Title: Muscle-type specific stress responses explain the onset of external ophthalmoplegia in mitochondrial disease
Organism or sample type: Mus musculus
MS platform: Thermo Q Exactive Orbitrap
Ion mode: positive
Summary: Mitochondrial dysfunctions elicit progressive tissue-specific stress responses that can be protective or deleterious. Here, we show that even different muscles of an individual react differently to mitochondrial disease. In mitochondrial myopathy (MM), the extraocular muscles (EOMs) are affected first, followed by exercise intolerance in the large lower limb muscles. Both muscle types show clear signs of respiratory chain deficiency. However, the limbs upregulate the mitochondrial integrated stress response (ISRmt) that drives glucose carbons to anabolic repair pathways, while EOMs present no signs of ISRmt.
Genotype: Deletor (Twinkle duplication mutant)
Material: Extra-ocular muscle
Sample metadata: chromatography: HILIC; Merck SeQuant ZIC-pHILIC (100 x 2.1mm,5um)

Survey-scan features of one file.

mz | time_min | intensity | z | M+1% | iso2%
85.028 | 7.51 | 1.9e6 | - | - | -
205.120 | 7.51 | 1.6e6 | - | - | -
370.233 | 7.51 | 7.7e5 | 1 | 23 | -
173.128 | 7.51 | 5.2e5 | - | - | -
146.980 | 7.51 | 4.2e5 | - | - | -
133.099 | 7.51 | 3.5e5 | - | - | -
171.076 | 7.51 | 2.2e5 | - | - | -
129.066 | 7.51 | 2.1e5 | - | - | -
172.060 | 7.53 | 3.3e5 | - | - | -
174.112 | 7.53 | 3.0e5 | - | - | -
327.008 | 7.55 | 5.5e5 | - | - | -
225.131 | 7.55 | 2.7e5 | - | - | -
209.092 | 7.57 | 9.6e5 | - | - | -
60.045 | 7.57 | 2.6e5 | - | - | -
102.091 | 7.59 | 1.2e6 | - | - | -
100.112 | 7.59 | 6.0e5 | - | - | -
217.107 | 7.59 | 4.0e5 | - | - | -
58.065 | 7.61 | 7.9e5 | - | - | -
84.081 | 7.61 | 2.6e5 | - | - | -
59.072 | 7.63 | 5.2e5 | - | - | -
148.060 | 7.63 | 3.3e5 | - | - | -
204.204 | 7.65 | 2.1e6 | - | - | -
204.104 | 7.65 | 1.8e6 | - | - | -
207.130 | 7.65 | 1.5e6 | - | - | -
168.123 | 7.65 | 2.6e5 | - | - | -
139.018 | 7.65 | 2.3e5 | - | - | -
102.091 | 7.67 | 1.2e6 | - | - | -
128.070 | 7.67 | 6.7e5 | - | - | -
60.080 | 7.67 | 3.4e5 | - | - | -
58.064 | 7.69 | 1.3e6 | - | - | -
100.112 | 7.69 | 1.2e6 | - | - | -
174.149 | 7.69 | 7.4e5 | - | - | -
100.076 | 7.69 | 7.2e5 | - | - | -
203.890 | 7.69 | 7.2e5 | - | - | -
151.096 | 7.69 | 6.6e5 | - | - | -
162.112 | 7.69 | 3.3e5 | - | - | -
91.668 | 7.69 | 3.3e5 | - | - | -
407.238 | 7.70 | 1.0e6 | - | - | -
203.812 | 7.70 | 7.2e5 | - | - | -
124.087 | 7.70 | 3.7e5 | - | - | -
60.081 | 7.72 | 1.2e6 | - | - | -
319.115 | 7.72 | 3.5e5 | - | - | -
145.049 | 7.74 | 1.7e6 | - | - | -
184.064 | 7.74 | 8.3e5 | - | - | -
204.355 | 7.74 | 7.0e5 | - | - | -
84.081 | 7.74 | 5.9e5 | - | - | -
85.026 | 7.74 | 4.3e5 | - | - | -
60.064 | 7.74 | 3.1e5 | - | - | -
145.105 | 7.74 | 3.1e5 | - | - | -
118.081 | 7.76 | 1.0e6 | - | - | -
118.081 | 7.78 | 1.7e6 | - | - | -
204.102 | 7.78 | 1.2e6 | - | - | -
251.185 | 7.78 | 5.0e5 | - | - | -
244.152 | 7.78 | 4.5e5 | - | - | -
395.153 | 7.80 | 1.3e6 | - | - | -
112.050 | 7.80 | 8.3e5 | - | - | -
97.040 | 7.80 | 6.0e5 | - | - | -
144.138 | 7.82 | 1.6e6 | - | - | -
204.079 | 7.82 | 8.0e5 | - | - | -
193.143 | 7.82 | 4.9e5 | - | - | -
380.131 | 7.82 | 3.9e5 | - | - | -
203.892 | 7.82 | 2.7e5 | - | - | -
300.121 | 7.82 | 2.6e5 | - | - | -
72.081 | 7.84 | 6.1e5 | - | - | -
212.090 | 7.84 | 3.9e5 | - | - | -
559.150 | 7.84 | 3.3e5 | - | - | -
137.039 | 7.86 | 9.2e5 | - | - | -
119.093 | 7.86 | 7.2e5 | - | - | -
87.100 | 7.86 | 5.3e5 | - | - | -
203.815 | 7.86 | 3.8e5 | - | - | -
118.072 | 7.88 | 5.0e5 | - | - | -
138.066 | 7.88 | 3.5e5 | - | - | -
118.075 | 7.90 | 8.7e5 | - | - | -
204.150 | 7.90 | 5.6e5 | - | - | -
203.048 | 7.90 | 3.5e5 | - | - | -
118.052 | 7.92 | 1.1e6 | - | - | -
118.097 | 7.92 | 6.6e5 | - | - | -
386.167 | 7.92 | 5.1e5 | - | - | -
204.202 | 7.92 | 4.6e5 | - | - | -
118.092 | 7.94 | 2.0e6 | - | - | -
146.081 | 7.94 | 6.9e5 | - | - | -
314.146 | 7.94 | 5.6e5 | - | - | -
166.107 | 7.94 | 3.5e5 | - | - | -
137.052 | 7.96 | 1.2e6 | - | - | -
118.094 | 7.96 | 9.1e5 | - | - | -
118.100 | 7.96 | 6.8e5 | - | - | -
202.119 | 7.96 | 6.1e5 | - | - | -
119.035 | 7.96 | 5.1e5 | - | - | -
59.684 | 7.96 | 4.5e5 | - | - | -
480.175 | 7.96 | 4.4e5 | - | - | -
137.003 | 7.96 | 3.9e5 | - | - | -
333.167 | 7.96 | 2.8e5 | - | - | -
59.684 | 7.96 | 2.7e5 | - | - | -
133.049 | 7.96 | 2.0e5 | - | - | -
67.271 | 7.96 | 1.9e5 | - | - | -
118.093 | 7.98 | 1.4e6 | - | - | -
178.072 | 7.98 | 4.3e5 | - | - | -
102.055 | 7.98 | 4.1e5 | - | - | -
151.056 | 7.98 | 3.3e5 | - | - | -
129.054 | 7.98 | 1.8e5 | - | - | -
56.050 | 8.00 | 6.5e5 | - | - | -
269.076 | 8.00 | 5.6e5 | - | - | -
439.193 | 8.00 | 2.2e5 | - | - | -
60.058 | 8.00 | 2.0e5 | - | - | -
327.141 | 8.01 | 1.4e6 | - | - | -
332.163 | 8.01 | 1.1e6 | - | - | -
270.085 | 8.01 | 1.1e6 | - | - | -
165.076 | 8.01 | 6.5e5 | - | - | -
269.102 | 8.01 | 6.0e5 | - | - | -
151.058 | 8.01 | 3.7e5 | - | - | -
148.043 | 8.01 | 3.0e5 | - | - | -
136.043 | 8.01 | 3.0e5 | - | - | -
204.047 | 8.01 | 2.2e5 | - | - | -
212.118 | 8.01 | 2.1e5 | - | - | -
117.102 | 8.01 | 2.0e5 | - | - | -
87.026 | 8.01 | 1.9e5 | - | - | -
186.112 | 8.01 | 1.5e5 | - | - | -
218.139 | 8.03 | 5.7e5 | - | - | -
149.117 | 8.03 | 4.2e5 | - | - | -
140.143 | 8.03 | 2.4e5 | - | - | -
382.146 | 8.03 | 2.2e5 | - | - | -
138.030 | 8.03 | 1.9e5 | - | - | -
160.062 | 8.03 | 1.9e5 | - | - | -
242.158 | 8.05 | 4.2e5 | - | - | -
61.011 | 8.05 | 3.9e5 | - | - | -
119.016 | 8.07 | 3.8e5 | - | - | -
162.076 | 8.07 | 2.9e5 | - | - | -
166.053 | 8.07 | 2.4e5 | - | - | -
356.156 | 8.07 | 1.6e5 | - | - | -
333.075 | 8.09 | 1.2e6 | - | - | -
121.039 | 8.09 | 4.2e5 | - | - | -
228.098 | 8.09 | 3.7e5 | - | - | -
140.047 | 8.09 | 2.4e5 | - | - | -
398.166 | 8.09 | 2.1e5 | - | - | -
144.065 | 8.09 | 1.8e5 | - | - | -
111.055 | 8.09 | 1.5e5 | - | - | -
202.144 | 8.09 | 1.4e5 | - | - | -
73.028 | 8.09 | 9.7e4 | - | - | -
119.083 | 8.11 | 4.6e5 | - | - | -
119.070 | 8.11 | 2.9e5 | - | - | -
101.060 | 8.11 | 2.7e5 | - | - | -
469.132 | 8.13 | 7.7e5 | - | - | -
575.124 | 8.13 | 3.0e5 | - | - | -
185.117 | 8.13 | 1.3e5 | - | - | -
62.036 | 8.13 | 1.1e5 | - | - | -
350.103 | 8.15 | 9.9e5 | - | - | -
232.118 | 8.15 | 4.8e5 | - | - | -
218.079 | 8.15 | 3.3e5 | - | - | -
334.079 | 8.15 | 3.1e5 | - | - | -
249.147 | 8.15 | 2.8e5 | - | - | -
137.055 | 8.15 | 1.9e5 | - | - | -
331.002 | 8.15 | 1.9e5 | - | - | -
212.084 | 8.15 | 1.9e5 | - | - | -
137.053 | 8.15 | 1.7e5 | - | - | -
112.087 | 8.15 | 1.5e5 | - | - | -
173.081 | 8.15 | 1.2e5 | - | - | -
207.130 | 8.15 | 1.0e5 | - | - | -
332.147 | 8.17 | 4.2e5 | - | - | -
221.092 | 8.17 | 1.7e5 | - | - | -
248.136 | 8.19 | 5.7e5 | - | - | -
401.096 | 8.19 | 2.8e5 | - | - | -
231.160 | 8.19 | 2.4e5 | - | - | -
310.176 | 8.19 | 1.5e5 | - | - | -
194.080 | 8.19 | 1.1e5 | - | - | -
491.114 | 8.19 | 9.7e4 | - | - | -
304.115 | 8.21 | 4.5e5 | - | - | -
139.058 | 8.21 | 3.7e5 | - | - | -
223.034 | 8.21 | 3.5e5 | - | - | -
191.111 | 8.21 | 2.3e5 | - | - | -
147.076 | 8.21 | 2.2e5 | - | - | -
73.016 | 8.21 | 1.5e5 | - | - | -
204.104 | 8.21 | 1.2e5 | - | - | -
204.203 | 8.21 | 1.1e5 | - | - | -
127.123 | 8.21 | 9.8e4 | - | - | -
56.131 | 8.21 | 7.9e4 | - | - | -
329.005 | 8.23 | 5.1e5 | - | - | -
182.048 | 8.23 | 4.5e5 | - | - | -
256.165 | 8.23 | 1.9e5 | - | - | -
192.050 | 8.23 | 1.3e5 | - | - | -
137.036 | 8.23 | 9.4e4 | - | - | -
155.107 | 8.23 | 8.5e4 | - | - | -
239.008 | 8.25 | 1.8e5 | - | - | -
128.070 | 8.25 | 1.5e5 | - | - | -
391.284 | 8.25 | 1.4e5 | - | - | -
306.264 | 8.25 | 1.3e5 | - | - | -
186.185 | 8.25 | 1.3e5 | - | - | -
309.227 | 8.25 | 9.2e4 | - | - | -
195.047 | 8.25 | 8.2e4 | - | - | -
405.142 | 8.27 | 4.2e5 | 1 | 25 | -
338.341 | 8.27 | 2.5e5 | - | - | -
257.124 | 8.27 | 2.1e5 | - | - | -
149.023 | 8.27 | 1.7e5 | - | - | -
390.132 | 8.27 | 1.3e5 | - | - | -
102.128 | 8.27 | 9.1e4 | - | - | -
129.066 | 8.27 | 8.2e4 | - | - | -
318.191 | 8.27 | 7.9e4 | - | - | -
291.070 | 8.29 | 7.8e5 | - | - | -
59.062 | 8.29 | 4.2e5 | - | - | -
133.072 | 8.29 | 1.8e5 | - | - | -
142.086 | 8.29 | 1.6e5 | - | - | -
213.123 | 8.31 | 7.6e5 | - | - | -
212.104 | 8.31 | 7.0e5 | - | - | -
175.071 | 8.31 | 6.2e5 | - | - | -
194.048 | 8.31 | 5.6e5 | - | - | -
183.102 | 8.31 | 4.3e5 | - | - | -
261.144 | 8.31 | 4.3e5 | - | - | -
85.028 | 8.31 | 3.7e5 | - | - | -
198.185 | 8.31 | 3.6e5 | - | - | -
199.063 | 8.31 | 3.4e5 | - | - | -
193.134 | 8.31 | 2.8e5 | - | - | -
227.114 | 8.31 | 2.7e5 | - | - | -
158.045 | 8.31 | 2.5e5 | - | - | -
118.065 | 8.31 | 2.4e5 | - | - | -
130.065 | 8.31 | 1.7e5 | - | - | -
141.113 | 8.31 | 1.7e5 | - | - | -
201.112 | 8.31 | 1.7e5 | - | - | -
279.159 | 8.31 | 1.7e5 | - | - | -
176.092 | 8.31 | 1.7e5 | - | - | -
216.123 | 8.31 | 1.5e5 | - | - | -
158.117 | 8.31 | 1.4e5 | - | - | -
210.170 | 8.31 | 1.3e5 | - | - | -
255.091 | 8.31 | 1.3e5 | - | - | -
332.185 | 8.31 | 1.3e5 | - | - | -
161.092 | 8.31 | 1.3e5 | - | - | -
171.101 | 8.31 | 1.3e5 | - | - | -
196.170 | 8.31 | 1.2e5 | - | - | -
141.091 | 8.31 | 1.2e5 | - | - | -
139.075 | 8.31 | 9.9e4 | - | - | -
226.107 | 8.31 | 9.7e4 | - | - | -
189.148 | 8.31 | 9.6e4 | - | - | -
264.124 | 8.31 | 9.4e4 | - | - | -
153.091 | 8.31 | 8.4e4 | - | - | -
192.123 | 8.31 | 8.2e4 | - | - | -
430.156 | 8.32 | 5.9e5 | 1 | 21 | -
209.154 | 8.32 | 2.2e5 | - | - | -
171.063 | 8.32 | 1.4e5 | - | - | -
408.209 | 8.32 | 1.0e5 | - | - | -
202.144 | 8.32 | 8.1e4 | - | - | -
98.984 | 8.34 | 1.2e5 | - | - | -
417.188 | 8.34 | 1.1e5 | - | - | -
89.060 | 8.34 | 8.5e4 | - | - | -
284.134 | 8.36 | 3.0e5 | - | - | -
332.096 | 8.36 | 1.2e5 | - | - | -
292.073 | 8.38 | 1.0e5 | - | - | -
300.202 | 8.38 | 9.3e4 | - | - | -
188.065 | 8.38 | 9.2e4 | - | - | -
157.086 | 8.38 | 8.9e4 | - | - | -
146.060 | 8.40 | 1.4e6 | 1 | 12 | -
144.081 | 8.40 | 1.1e6 | 1 | 10 | -
409.186 | 8.40 | 4.9e5 | 1 | 27 | -
132.081 | 8.40 | 4.8e5 | - | - | -
60.058 | 8.40 | 2.5e5 | - | - | -
143.073 | 8.40 | 2.4e5 | - | - | -
475.183 | 8.40 | 2.0e5 | - | - | -
286.114 | 8.40 | 1.8e5 | - | - | -
142.065 | 8.40 | 1.7e5 | - | - | -
248.095 | 8.40 | 1.1e5 | - | - | -
423.182 | 8.40 | 1.1e5 | - | - | -
117.057 | 8.40 | 1.0e5 | - | - | -
133.061 | 8.40 | 9.5e4 | - | - | -
246.133 | 8.40 | 9.4e4 | - | - | -
244.191 | 8.40 | 8.9e4 | - | - | -
206.139 | 8.40 | 8.9e4 | - | - | -
308.160 | 8.40 | 8.7e4 | - | - | -
99.092 | 8.40 | 8.2e4 | - | - | -
239.139 | 8.42 | 2.0e6 | - | - | -
173.092 | 8.42 | 1.4e6 | 1 | 10 | -
170.060 | 8.42 | 1.2e6 | - | - | -
159.092 | 8.42 | 1.1e6 | - | - | -
155.010 | 8.42 | 8.6e5 | - | - | -
153.041 | 8.42 | 7.1e5 | - | - | -
163.133 | 8.42 | 6.8e5 | 1 | 10 | -
158.154 | 8.42 | 6.2e5 | - | - | -
327.008 | 8.42 | 5.4e5 | - | - | -
177.087 | 8.42 | 5.2e5 | - | - | -
139.018 | 8.42 | 5.0e5 | - | - | -
166.086 | 8.42 | 4.8e5 | - | - | -
416.184 | 8.42 | 4.7e5 | - | - | -
217.107 | 8.42 | 3.8e5 | - | - | -
295.129 | 8.42 | 3.1e5 | 1 | 33 | -
206.094 | 8.42 | 2.7e5 | - | - | -
172.037 | 8.42 | 2.3e5 | - | - | -
137.051 | 8.42 | 2.2e5 | - | - | -
160.076 | 8.42 | 2.2e5 | - | - | -
170.117 | 8.42 | 2.0e5 | - | - | -
203.139 | 8.42 | 1.9e5 | - | - | -
229.143 | 8.42 | 1.9e5 | - | - | -
169.086 | 8.42 | 1.8e5 | - | - | -
158.081 | 8.42 | 1.6e5 | - | - | -
172.133 | 8.42 | 1.6e5 | - | - | -
260.149 | 8.42 | 1.6e5 | - | - | -
227.079 | 8.42 | 1.3e5 | - | - | -
235.154 | 8.42 | 1.1e5 | - | - | -
189.067 | 8.42 | 1.0e5 | - | - | -
197.117 | 8.42 | 9.2e4 | - | - | -
139.055 | 8.42 | 9.1e4 | - | - | -
230.102 | 8.42 | 9.0e4 | - | - | -
218.175 | 8.42 | 8.6e4 | - | - | -
164.107 | 8.42 | 8.5e4 | - | - | -
283.154 | 8.42 | 8.4e4 | - | - | -
230.175 | 8.42 | 8.1e4 | - | - | -
215.103 | 8.42 | 7.8e4 | - | - | -
69.045 | 8.44 | 1.6e6 | - | - | -
268.104 | 8.44 | 7.4e5 | - | - | -
192.159 | 8.44 | 6.9e5 | - | - | -
246.206 | 8.44 | 1.4e5 | - | - | -
154.107 | 8.44 | 1.2e5 | - | - | -
714.467 | 8.44 | 1.1e5 | - | - | -
129.055 | 8.44 | 9.1e4 | - | - | -
246.242 | 8.44 | 8.7e4 | - | - | -
315.158 | 8.46 | 4.9e5 | - | - | -
127.050 | 8.46 | 4.1e5 | - | - | -
138.062 | 8.46 | 1.5e5 | - | - | -
138.013 | 8.46 | 9.7e4 | - | - | -
208.154 | 8.46 | 8.8e4 | - | - | -
138.099 | 8.46 | 7.7e4 | - | - | -
275.160 | 8.48 | 7.6e5 | 1 | 11 | -
138.061 | 8.48 | 4.5e5 | - | - | -
238.074 | 8.48 | 1.8e5 | - | - | -
631.122 | 8.48 | 1.7e5 | - | - | -
342.202 | 8.48 | 1.1e5 | - | - | -
388.342 | 8.48 | 1.1e5 | - | - | -
138.043 | 8.50 | 2.8e5 | - | - | -
212.105 | 8.50 | 2.0e5 | - | - | -
243.053 | 8.50 | 1.6e5 | - | - | -
60.058 | 8.52 | 3.3e5 | - | - | -
239.149 | 8.52 | 1.2e5 | - | - | -
251.000 | 8.52 | 8.1e4 | - | - | -
240.142 | 8.54 | 3.0e5 | - | - | -
246.095 | 8.54 | 2.3e5 | - | - | -
89.071 | 8.54 | 1.4e5 | - | - | -
223.108 | 8.56 | 2.4e5 | - | - | -
245.161 | 8.58 | 2.2e5 | - | - | -
419.315 | 8.58 | 1.7e5 | - | - | -
70.065 | 8.58 | 1.7e5 | - | - | -
198.112 | 8.58 | 8.8e4 | - | - | -
316.161 | 8.58 | 7.7e4 | - | - | -
228.123 | 8.58 | 7.6e4 | - | - | -
132.102 | 8.60 | 1.9e6 | - | - | -
262.069 | 8.60 | 1.3e5 | - | - | -
251.139 | 8.60 | 1.2e5 | - | - | -
130.061 | 8.60 | 1.2e5 | - | - | -
282.083 | 8.60 | 8.7e4 | - | - | -
218.114 | 8.62 | 3.7e5 | - | - | -
292.175 | 8.62 | 2.5e5 | - | - | -
188.092 | 8.62 | 1.7e5 | - | - | -
236.149 | 8.62 | 1.4e5 | - | - | -
252.180 | 8.62 | 9.6e4 | - | - | -
327.176 | 8.62 | 9.3e4 | - | - | -
119.090 | 8.64 | 1.4e6 | - | - | -
198.043 | 8.64 | 1.0e6 | - | - | -
250.051 | 8.64 | 7.9e5 | - | - | -
234.077 | 8.64 | 5.8e5 | - | - | -
146.980 | 8.64 | 3.7e5 | - | - | -
220.118 | 8.64 | 3.2e5 | - | - | -
124.059 | 8.64 | 1.6e5 | - | - | -
180.032 | 8.64 | 9.0e4 | - | - | -
112.050 | 8.66 | 1.8e6 | - | - | -
512.173 | 8.66 | 7.8e5 | 1 | 20 | -
258.120 | 8.66 | 1.4e5 | - | - | -
313.175 | 8.66 | 1.3e5 | - | - | -
304.175 | 8.66 | 9.1e4 | - | - | -
200.164 | 8.67 | 1.0e5 | - | - | -
252.048 | 8.67 | 8.3e4 | - | - | -
176.071 | 8.69 | 1.5e5 | - | - | -
208.133 | 8.69 | 9.6e4 | - | - | -
437.170 | 8.69 | 7.9e4 | - | - | -
282.048 | 8.71 | 6.9e5 | - | - | -
455.180 | 8.71 | 6.4e5 | - | - | -
60.058 | 8.71 | 3.3e5 | - | - | -
193.097 | 8.71 | 2.0e5 | - | - | -
509.160 | 8.71 | 9.6e4 | - | - | -
174.149 | 8.73 | 8.3e5 | 1 | 10 | -
178.107 | 8.73 | 3.4e5 | - | - | -
184.170 | 8.73 | 2.3e5 | - | - | -
245.090 | 8.73 | 1.4e5 | - | - | -
217.155 | 8.73 | 1.2e5 | - | - | -
266.075 | 8.75 | 7.0e5 | 1 | 12 | -
236.164 | 8.75 | 4.3e5 | 1 | 20 | -
188.128 | 8.75 | 3.6e5 | 1 | 14 | -
302.196 | 8.75 | 1.7e5 | - | - | -
302.146 | 8.75 | 1.5e5 | - | - | -
215.128 | 8.75 | 1.4e5 | - | - | -
233.138 | 8.75 | 9.3e4 | - | - | -
326.254 | 8.75 | 8.0e4 | - | - | -
268.104 | 8.77 | 8.2e5 | - | - | -
218.211 | 8.77 | 4.9e5 | - | - | -
204.134 | 8.77 | 4.5e5 | 1 | 11 | -
222.113 | 8.77 | 3.8e5 | - | - | -
74.024 | 8.77 | 1.5e5 | - | - | -
456.183 | 8.77 | 1.2e5 | - | - | -
105.074 | 8.79 | 1.3e6 | 1 | 9 | -
60.058 | 8.79 | 4.5e5 | - | - | -
129.102 | 8.81 | 3.0e5 | - | - | -
139.073 | 8.81 | 2.2e5 | - | - | -
244.118 | 8.81 | 9.9e4 | - | - | -
477.162 | 8.81 | 8.4e4 | - | - | -
197.154 | 8.81 | 8.0e4 | - | - | -
113.054 | 8.83 | 1.3e5 | - | - | -
265.138 | 8.85 | 5.3e5 | - | - | -
